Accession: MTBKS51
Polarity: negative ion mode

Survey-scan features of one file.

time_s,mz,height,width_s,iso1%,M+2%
746,595.584,7.1e0,3,-,-
746,143.865,1.2e1,3,-,-
746,407.265,1.2e1,3,-,-
746,330.736,7.1e0,4,-,-
747,162.837,5.2e1,6,-,-
747,140.870,1.7e1,7,-,-
747,159.877,7.1e0,3,-,-
748,683.521,1.7e1,5,-,-
748,178.864,1.1e1,10,-,-
748,197.810,6.1e1,12,-,-
748,174.828,4.6e1,12,-,-
748,381.231,2.2e1,7,-,-
748,572.425,1.9e1,6,-,-
749,669.512,7.1e0,5,-,-
750,137.006,2.9e1,13,-,-
750,406.267,2.4e1,5,-,-
750,325.189,1.5e1,5,-,-
750,141.868,1.3e1,12,-,-
750,179.842,7.9e0,3,-,-
751,118.903,8.6e0,5,-,-
751,155.865,6.7e0,4,-,-
752,161.860,1.5e1,5,-,-
752,103.916,9.2e0,8,-,-
752,171.831,8.1e0,8,-,-
752,118.935,7.8e0,8,-,-
752,137.010,2.3e1,7,-,-
752,112.984,1.1e1,10,-,-
752,122.898,6.1e0,5,-,-
753,146.937,1.1e1,3,-,-
753,312.174,1.0e1,5,-,-
753,122.892,6.1e0,5,-,-
753,195.812,5.3e1,10,-,-
753,318.725,1.6e1,6,-,-
753,159.868,9.8e0,4,-,-
753,134.990,6.1e0,3,-,-
754,683.522,1.4e1,4,-,-
754,128.880,6.1e0,4,-,-
754,197.806,6.2e1,8,-,-
754,125.874,3.1e1,13,17,-
755,485.280,5.1e1,10,-,-
